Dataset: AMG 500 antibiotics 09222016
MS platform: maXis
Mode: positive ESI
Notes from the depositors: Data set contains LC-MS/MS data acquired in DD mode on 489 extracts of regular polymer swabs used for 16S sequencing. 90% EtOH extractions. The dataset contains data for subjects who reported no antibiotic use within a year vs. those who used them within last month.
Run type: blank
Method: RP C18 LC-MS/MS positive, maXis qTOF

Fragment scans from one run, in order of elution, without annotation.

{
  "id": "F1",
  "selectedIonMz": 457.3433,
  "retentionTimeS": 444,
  "mz": [79.0522, 111.1299, 159.1030, 185.8788, 187.0419, 199.0916, 234.0905, 242.9542, 370.3289, 392.3249, 415.3048, 436.4096, 437.4157, 454.2160, 454.3385, 455.2844, 455.3319, 457.3383],
  "intensity": [129, 162, 44, 70, 85, 103, 121, 85, 48, 88, 132, 88, 59, 136, 136, 99, 51, 1000]
}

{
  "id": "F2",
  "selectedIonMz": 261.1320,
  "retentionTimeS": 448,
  "mz": [115.0852, 175.0664, 178.0481, 188.1271, 210.1302, 259.1779, 261.1307],
  "intensity": [42, 82, 50, 55, 59, 55, 1000]
}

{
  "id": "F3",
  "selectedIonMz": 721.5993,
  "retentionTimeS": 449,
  "mz": [95.0856, 111.1200, 144.1141, 184.0791, 186.0765, 214.1433, 220.1782, 224.1668, 255.2081, 289.1667, 308.2961, 309.2769, 326.2018, 561.3660, 577.5186, 578.5167, 681.1748, 701.5589, 718.6066, 719.4680, 719.5748, 721.6023],
  "intensity": [24, 22, 23, 26, 32, 27, 26, 22, 25, 21, 26, 31, 29, 22, 87, 22, 23, 26, 30, 22, 29, 1000]
}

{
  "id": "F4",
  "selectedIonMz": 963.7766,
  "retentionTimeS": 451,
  "mz": [283.2642, 284.2675, 311.2945, 312.2993, 313.3042, 327.2976],
  "intensity": [812, 172, 1000, 217, 36, 20]
}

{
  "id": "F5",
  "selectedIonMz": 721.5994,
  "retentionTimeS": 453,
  "mz": [81.0716, 95.0870, 110.0576, 115.0764, 117.0936, 136.1214, 149.1208, 185.0721, 215.1468, 303.2646, 344.2108, 368.9229, 402.2839, 428.2654, 466.3607, 551.5730, 577.5206, 578.5139, 663.4565, 695.2263, 718.5607, 721.5966],
  "intensity": [26, 49, 27, 39, 39, 27, 38, 35, 37, 30, 29, 29, 27, 33, 29, 51, 152, 27, 32, 28, 28, 1000]
}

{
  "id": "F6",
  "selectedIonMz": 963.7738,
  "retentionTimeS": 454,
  "mz": [133.0888, 283.2258, 283.2638, 284.2679, 311.2971, 312.2987, 313.3029],
  "intensity": [23, 37, 947, 146, 1000, 202, 27]
}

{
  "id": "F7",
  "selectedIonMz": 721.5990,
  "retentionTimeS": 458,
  "mz": [87.0454, 99.1130, 121.1031, 186.1268, 211.0839, 215.1003, 267.1799, 282.8363, 283.2713, 286.8410, 311.2906, 312.2973, 327.0810, 346.1692, 429.3088, 507.4051, 518.7016, 569.4587, 577.5202, 578.5229, 680.7700, 721.5959],
  "intensity": [49, 21, 40, 20, 21, 28, 22, 20, 23, 21, 68, 35, 25, 21, 37, 23, 31, 25, 126, 60, 25, 1000]
}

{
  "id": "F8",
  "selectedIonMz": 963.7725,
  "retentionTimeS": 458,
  "mz": [283.2639, 284.2668, 285.2726, 311.2960, 312.2986, 313.3000],
  "intensity": [887, 184, 30, 1000, 184, 22]
}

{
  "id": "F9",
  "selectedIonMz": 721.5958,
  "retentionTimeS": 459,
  "mz": [102.0697, 117.0904, 119.0860, 134.0646, 137.1367, 277.1404, 283.2662, 283.2897, 311.3009, 350.2381, 361.2970, 434.3593, 487.3108, 510.3957, 577.5131, 577.5391, 578.5325, 580.5917, 718.0652, 718.2018, 718.8463, 721.5924],
  "intensity": [21, 15, 34, 19, 19, 15, 22, 20, 15, 17, 16, 23, 20, 19, 28, 33, 33, 22, 22, 19, 20, 1000]
}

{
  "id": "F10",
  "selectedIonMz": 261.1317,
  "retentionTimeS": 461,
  "mz": [162.1313, 175.0621, 187.0627, 259.1187, 261.1288],
  "intensity": [80, 78, 93, 54, 1000]
}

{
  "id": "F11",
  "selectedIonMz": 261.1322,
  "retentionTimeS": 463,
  "mz": [124.0872, 130.0643, 139.0419, 159.1234, 161.1023, 244.1731, 259.1040, 261.1312],
  "intensity": [131, 127, 138, 201, 148, 117, 127, 1000]
}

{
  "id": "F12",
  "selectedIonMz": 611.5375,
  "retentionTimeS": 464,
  "mz": [89.0609, 93.0745, 115.0849, 117.0918, 133.0982, 156.0891, 176.1146, 197.1520, 214.9870, 219.2231, 269.3088, 297.2321, 310.2888, 330.3566, 334.2465, 351.3055, 366.2995, 370.3100, 383.3219, 591.5602, 593.5339, 611.5438],
  "intensity": [92, 97, 226, 78, 78, 92, 120, 122, 88, 76, 97, 104, 76, 78, 88, 120, 90, 83, 189, 83, 101, 1000]
}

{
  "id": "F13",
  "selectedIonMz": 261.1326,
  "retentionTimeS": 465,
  "mz": [137.1365, 161.1409, 162.8379, 165.0633, 236.8749, 259.1215, 259.2753, 261.1294],
  "intensity": [66, 98, 103, 50, 56, 69, 77, 1000]
}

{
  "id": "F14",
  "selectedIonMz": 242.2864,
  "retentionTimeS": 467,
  "mz": [99.0797, 107.0837, 132.0799, 133.8329, 186.0729, 242.2861],
  "intensity": [75, 52, 143, 71, 120, 1000]
}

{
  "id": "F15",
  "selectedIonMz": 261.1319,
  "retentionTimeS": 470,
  "mz": [133.0486, 243.2180, 259.1152, 261.1317],
  "intensity": [91, 123, 110, 1000]
}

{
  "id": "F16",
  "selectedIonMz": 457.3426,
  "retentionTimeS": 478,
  "mz": [97.1003, 118.0757, 119.0807, 123.1165, 132.0919, 138.1259, 146.0970, 157.1064, 176.1416, 188.0444, 247.2234, 268.2905, 326.1693, 327.0697, 436.4248, 437.4264, 454.3314, 455.3575, 457.3390],
  "intensity": [95, 88, 49, 98, 76, 56, 73, 68, 59, 95, 93, 54, 93, 54, 139, 76, 98, 85, 1000]
}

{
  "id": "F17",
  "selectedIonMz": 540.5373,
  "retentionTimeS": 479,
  "mz": [81.0736, 95.0889, 102.0966, 111.1280, 178.0776, 189.0894, 189.9496, 249.1256, 256.2676, 275.2721, 281.2955, 282.2752, 283.2663, 284.2719, 284.3021, 302.3094, 311.2955, 312.2946, 537.5002, 538.2680, 538.5182, 540.5399],
  "intensity": [42, 45, 50, 55, 44, 42, 48, 46, 313, 57, 113, 74, 177, 59, 202, 48, 137, 85, 48, 44, 50, 1000]
}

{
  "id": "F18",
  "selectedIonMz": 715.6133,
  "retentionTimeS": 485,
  "mz": [255.2335, 256.2345, 283.2645, 284.2690, 311.2973, 312.2985, 694.5801, 695.5803, 696.6079, 713.5221, 713.6277],
  "intensity": [151, 25, 1000, 204, 86, 25, 53, 37, 26, 29, 25]
}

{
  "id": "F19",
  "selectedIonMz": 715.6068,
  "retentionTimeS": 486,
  "mz": [87.0459, 156.1031, 165.1623, 255.2347, 256.2357, 283.2648, 284.2679, 311.2960, 312.2956, 694.5800, 695.5795, 696.5846, 697.5961],
  "intensity": [29, 21, 26, 131, 36, 1000, 191, 141, 20, 80, 29, 32, 26]
}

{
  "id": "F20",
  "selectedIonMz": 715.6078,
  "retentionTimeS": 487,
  "mz": [97.1046, 117.0934, 135.1241, 255.2324, 256.2370, 283.2640, 284.2675, 311.2930, 312.2947, 694.5748, 695.5800, 696.5920],
  "intensity": [24, 28, 20, 202, 26, 1000, 244, 140, 49, 38, 23, 66]
}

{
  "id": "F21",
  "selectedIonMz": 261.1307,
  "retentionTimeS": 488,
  "mz": [155.1372, 175.0611, 259.1228, 261.1322],
  "intensity": [117, 106, 203, 1000]
}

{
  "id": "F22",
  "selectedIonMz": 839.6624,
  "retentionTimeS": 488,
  "mz": [81.0323, 83.0863, 117.0911, 145.1269, 156.1060, 195.1418, 215.0993, 283.2662, 297.2771, 311.2929, 312.2978, 325.3273, 333.2455, 339.3397, 429.9543, 456.3810, 555.3743, 739.6123, 835.7082, 836.6721, 837.6157, 839.6583],
  "intensity": [21, 28, 44, 20, 36, 19, 19, 29, 34, 82, 24, 19, 33, 33, 19, 22, 19, 22, 43, 69, 29, 1000]
}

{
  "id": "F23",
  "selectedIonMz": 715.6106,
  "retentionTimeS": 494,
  "mz": [255.2340, 256.2371, 283.2643, 284.2681, 311.2956, 312.2995],
  "intensity": [159, 38, 1000, 173, 177, 36]
}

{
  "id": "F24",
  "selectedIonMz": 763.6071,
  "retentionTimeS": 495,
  "mz": [87.0469, 96.0907, 101.0986, 114.0584, 115.0753, 117.0928, 121.1051, 175.1355, 184.0759, 185.0794, 219.1794, 262.1930, 263.1990, 309.2801, 310.2824, 311.3099, 330.2296, 481.3494, 652.2700, 760.6625, 761.6905, 763.6043],
  "intensity": [25, 18, 14, 14, 27, 48, 23, 36, 31, 19, 14, 15, 16, 72, 49, 20, 15, 15, 16, 71, 15, 1000]
}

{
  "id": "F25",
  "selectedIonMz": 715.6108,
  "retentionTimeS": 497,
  "mz": [255.2335, 256.2358, 283.2646, 284.2682, 285.2700, 311.2952, 312.3004],
  "intensity": [176, 30, 1000, 174, 27, 197, 41]
}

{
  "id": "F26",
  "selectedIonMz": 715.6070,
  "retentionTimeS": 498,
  "mz": [255.2331, 256.2372, 283.2646, 284.2683, 311.2958, 312.2986],
  "intensity": [223, 50, 1000, 183, 159, 35]
}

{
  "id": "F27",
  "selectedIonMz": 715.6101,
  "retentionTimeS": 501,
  "mz": [255.2327, 256.2353, 283.2646, 284.2678, 285.2728, 311.2958, 312.2925],
  "intensity": [192, 34, 1000, 181, 21, 141, 24]
}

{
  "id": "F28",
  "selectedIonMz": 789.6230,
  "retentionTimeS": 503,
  "mz": [81.0738, 87.0455, 89.0631, 184.0733, 185.0842, 187.1469, 194.0037, 233.1824, 283.2690, 284.2639, 297.2823, 309.2784, 310.2824, 311.2936, 326.3149, 610.4645, 785.6677, 786.5708, 786.6703, 787.5201, 787.6805, 789.6221],
  "intensity": [9, 14, 9, 62, 11, 9, 9, 13, 28, 18, 16, 33, 17, 58, 9, 9, 13, 13, 17, 9, 11, 1000]
}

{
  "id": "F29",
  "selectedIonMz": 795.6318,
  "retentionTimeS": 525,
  "mz": [103.0801, 115.0769, 117.0941, 189.0906, 192.0477, 233.1775, 236.1742, 283.2577, 291.8233, 297.2755, 300.2932, 311.2988, 312.3009, 333.1102, 340.2163, 522.3602, 622.9733, 725.9185, 791.6335, 793.4798, 793.6915, 795.6306],
  "intensity": [13, 12, 50, 14, 21, 11, 16, 24, 11, 28, 15, 14, 17, 10, 11, 10, 11, 11, 33, 18, 13, 1000]
}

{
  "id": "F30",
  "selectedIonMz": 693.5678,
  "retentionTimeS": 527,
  "mz": [115.0780, 121.1018, 123.1178, 137.1092, 161.1326, 163.1334, 173.1517, 175.1451, 219.1719, 229.2059, 240.1104, 255.2112, 283.2600, 309.2803, 311.6954, 395.3779, 409.3661, 592.5260, 664.7847, 687.9169, 691.4633, 693.5646],
  "intensity": [13, 9, 18, 9, 9, 9, 9, 11, 9, 12, 9, 9, 9, 16, 9, 12, 10, 9, 9, 9, 21, 1000]
}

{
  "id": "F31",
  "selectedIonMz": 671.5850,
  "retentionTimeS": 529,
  "mz": [255.2330, 256.2347, 283.2632, 284.2679, 311.2961],
  "intensity": [112, 35, 1000, 192, 124]
}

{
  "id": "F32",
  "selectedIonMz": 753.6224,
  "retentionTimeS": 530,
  "mz": [87.0471, 101.0961, 117.0936, 163.1520, 175.1297, 215.1141, 225.2104, 241.1592, 247.1802, 283.2665, 284.2705, 300.2943, 311.2986, 312.3066, 408.2908, 647.6541, 694.5806, 749.6218, 750.4820, 750.6348, 751.6232, 753.6246],
  "intensity": [12, 14, 67, 13, 23, 12, 13, 13, 12, 33, 12, 13, 50, 24, 13, 11, 16, 141, 12, 111, 71, 1000]
}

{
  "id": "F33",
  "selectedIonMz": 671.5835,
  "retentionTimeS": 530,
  "mz": [255.2314, 283.2649, 284.2683, 285.2694, 311.2974, 312.2946],
  "intensity": [170, 1000, 214, 21, 124, 24]
}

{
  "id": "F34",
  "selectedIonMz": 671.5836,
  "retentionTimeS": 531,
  "mz": [255.2321, 283.2652, 284.2678, 311.2971, 313.3006],
  "intensity": [161, 1000, 215, 141, 24]
}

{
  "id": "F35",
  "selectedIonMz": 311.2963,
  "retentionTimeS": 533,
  "mz": [95.0816, 97.0618, 135.1204, 137.0904, 198.1797, 269.3091, 309.1285, 309.2841, 309.3346],
  "intensity": [978, 652, 609, 847, 456, 1000, 521, 435, 652]
}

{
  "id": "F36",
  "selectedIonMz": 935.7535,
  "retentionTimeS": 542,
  "mz": [117.0920, 133.0890, 175.1345, 283.2643, 284.2686, 295.2615, 297.2810, 311.2956, 312.2992, 313.3053, 339.3274, 340.3301, 415.3582],
  "intensity": [26, 29, 20, 712, 163, 28, 70, 1000, 181, 28, 122, 51, 21]
}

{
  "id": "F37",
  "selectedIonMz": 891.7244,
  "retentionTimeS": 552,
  "mz": [117.0931, 175.1346, 283.2643, 284.2656, 311.2957, 312.3016, 887.5770, 888.5759],
  "intensity": [43, 23, 947, 196, 1000, 160, 21, 27]
}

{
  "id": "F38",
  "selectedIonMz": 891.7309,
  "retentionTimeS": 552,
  "mz": [117.0929, 283.2650, 284.2675, 285.2727, 311.2955, 312.2988, 313.3007, 831.7005, 888.5615],
  "intensity": [24, 986, 170, 27, 1000, 200, 20, 25, 30]
}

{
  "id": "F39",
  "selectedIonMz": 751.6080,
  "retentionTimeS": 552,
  "mz": [82.0758, 117.0883, 119.0888, 173.1525, 175.1610, 181.0817, 189.0960, 205.1988, 214.1819, 257.2230, 261.2549, 268.2646, 283.2667, 285.2709, 291.2227, 297.2831, 298.2856, 321.2550, 356.3728, 749.6365, 749.6973, 751.6082],
  "intensity": [57, 102, 83, 62, 42, 40, 92, 38, 41, 39, 41, 40, 47, 45, 41, 51, 40, 42, 48, 64, 114, 1000]
}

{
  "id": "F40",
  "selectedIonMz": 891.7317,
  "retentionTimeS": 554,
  "mz": [283.2652, 284.2666, 285.2679, 295.2628, 311.2955, 312.2972, 313.3036, 887.5841],
  "intensity": [1000, 203, 37, 23, 949, 208, 22, 30]
}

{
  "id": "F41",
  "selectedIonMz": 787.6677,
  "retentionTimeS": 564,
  "mz": [283.2649, 284.2667, 311.2966, 312.2993],
  "intensity": [1000, 190, 967, 184]
}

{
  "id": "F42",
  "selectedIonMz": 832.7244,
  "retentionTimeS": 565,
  "mz": [111.1203, 255.2337, 283.2657, 284.2667, 311.2951, 311.7120, 312.3015, 832.7245],
  "intensity": [22, 23, 263, 104, 1000, 21, 171, 381]
}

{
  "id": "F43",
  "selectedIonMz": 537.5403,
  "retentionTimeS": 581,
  "mz": [81.0715, 95.0867, 203.8332, 205.1105, 214.1622, 254.2503, 271.2772, 280.9145, 281.2965, 282.2358, 282.2812, 283.2827, 297.2195, 299.3086, 473.5049, 534.5212, 535.5109, 537.5376],
  "intensity": [30, 34, 39, 43, 23, 40, 27, 21, 331, 34, 1000, 164, 24, 292, 33, 29, 22, 293]
}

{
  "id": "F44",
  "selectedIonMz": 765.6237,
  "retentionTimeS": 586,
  "mz": [283.2601, 284.2682, 301.1656, 310.2802, 311.2922, 312.2956, 337.2922, 412.3017, 490.4916, 509.3931, 647.2264, 718.6454, 749.0520, 757.3810, 758.7340, 763.5336, 763.6248, 763.7084, 764.0788, 765.6246],
  "intensity": [11, 8, 8, 8, 6, 8, 7, 7, 6, 11, 5, 7, 10, 7, 5, 9, 6, 10, 9, 1000]
}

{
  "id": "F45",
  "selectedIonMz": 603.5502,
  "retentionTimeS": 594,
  "mz": [85.1024, 98.9860, 116.9954, 267.1742, 285.1844, 435.3709, 603.5549],
  "intensity": [21, 1000, 123, 117, 23, 63, 39]
}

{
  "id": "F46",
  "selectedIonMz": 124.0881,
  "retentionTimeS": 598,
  "mz": [83.0630, 124.0884],
  "intensity": [111, 1000]
}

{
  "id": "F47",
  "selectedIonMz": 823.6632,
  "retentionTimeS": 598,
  "mz": [87.0507, 117.0948, 124.0892, 141.0926, 142.1271, 175.1341, 255.1138, 297.2757, 298.2849, 311.2956, 312.2919, 391.1997, 452.3993, 466.3454, 530.3702, 553.5010, 817.5276, 819.7176, 823.6631],
  "intensity": [7, 14, 7, 5, 5, 8, 5, 6, 7, 27, 6, 6, 8, 6, 8, 5, 8, 7, 1000]
}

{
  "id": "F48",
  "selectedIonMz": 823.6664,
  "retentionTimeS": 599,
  "mz": [99.0798, 115.1181, 117.0948, 124.0850, 250.1370, 283.2665, 288.1446, 297.2788, 298.2813, 299.3182, 311.2904, 311.3172, 312.3015, 325.2887, 371.2433, 688.1862, 764.8395, 817.5887, 819.7169, 820.1424, 820.7290, 823.6647],
  "intensity": [7, 7, 8, 7, 6, 8, 8, 18, 16, 7, 13, 7, 8, 8, 6, 7, 9, 7, 14, 8, 10, 1000]
}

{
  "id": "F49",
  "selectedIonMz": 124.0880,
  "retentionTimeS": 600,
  "mz": [123.0777, 123.1002, 124.0874, 124.1091],
  "intensity": [121, 106, 1000, 56]
}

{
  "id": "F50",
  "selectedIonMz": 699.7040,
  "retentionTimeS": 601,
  "mz": [121.1179, 283.3002, 284.3038, 311.3349, 312.3398],
  "intensity": [22, 1000, 164, 981, 202]
}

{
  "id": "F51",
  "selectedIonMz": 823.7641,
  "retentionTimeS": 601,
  "mz": [99.0920, 108.1038, 117.1038, 124.1035, 141.0727, 173.1732, 175.1550, 183.1436, 233.2059, 240.1959, 248.1818, 266.1931, 272.1683, 297.3130, 298.3106, 311.3392, 312.3427, 325.3433, 546.3700, 799.0573, 820.8268, 823.7677],
  "intensity": [9, 7, 9, 7, 12, 10, 9, 8, 8, 10, 8, 9, 7, 22, 14, 20, 42, 11, 14, 10, 15, 1000]
}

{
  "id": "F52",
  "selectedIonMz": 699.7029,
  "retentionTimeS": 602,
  "mz": [283.2995, 284.3042, 311.3347, 312.3380, 313.3473],
  "intensity": [1000, 234, 887, 210, 31]
}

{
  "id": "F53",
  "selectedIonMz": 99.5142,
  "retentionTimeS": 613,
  "mz": [87.0067, 87.0507, 88.0071, 96.0103, 97.0116, 98.0096],
  "intensity": [138, 47, 354, 94, 1000, 64]
}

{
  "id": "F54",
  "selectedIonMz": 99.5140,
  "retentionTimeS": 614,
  "mz": [79.0028, 84.9489, 88.0062, 92.9480, 97.0112, 98.0083],
  "intensity": [29, 26, 195, 25, 1000, 65]
}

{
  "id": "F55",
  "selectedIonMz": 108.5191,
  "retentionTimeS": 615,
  "mz": [94.0176, 96.0105, 97.0120, 97.9570, 98.0167, 98.0959, 100.0106, 106.0150],
  "intensity": [218, 472, 1000, 324, 317, 310, 77, 958]
}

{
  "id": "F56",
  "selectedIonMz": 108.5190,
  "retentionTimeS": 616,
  "mz": [76.9353, 86.0086, 95.0173, 95.0336, 96.0095, 97.0096, 98.0118, 98.9534, 100.0197, 102.9545, 105.0159, 106.0163],
  "intensity": [45, 287, 459, 234, 266, 1000, 299, 131, 152, 156, 139, 537]
}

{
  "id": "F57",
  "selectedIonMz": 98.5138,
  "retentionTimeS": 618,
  "mz": [74.9557, 78.0004, 86.0091, 87.0061, 88.0063, 88.0240, 90.9498, 95.0140, 96.0113, 97.0105],
  "intensity": [38, 21, 22, 675, 123, 27, 110, 127, 1000, 417]
}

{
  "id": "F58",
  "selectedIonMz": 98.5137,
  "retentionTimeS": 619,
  "mz": [74.9533, 79.0016, 86.0093, 87.0059, 88.0245, 88.9539, 90.0108, 90.9471, 95.0153, 96.0110, 97.0121],
  "intensity": [52, 75, 71, 697, 59, 31, 34, 23, 66, 1000, 299]
}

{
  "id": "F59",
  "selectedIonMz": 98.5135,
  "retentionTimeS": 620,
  "mz": [78.0026, 79.0017, 86.0083, 87.0050, 95.0127, 95.0315, 96.0101, 97.0092],
  "intensity": [197, 63, 213, 712, 131, 59, 1000, 105]
}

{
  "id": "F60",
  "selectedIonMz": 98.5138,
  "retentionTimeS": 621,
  "mz": [86.0094, 87.0064, 90.9500, 96.0112, 96.0390, 97.0103],
  "intensity": [358, 1000, 50, 518, 79, 114]
}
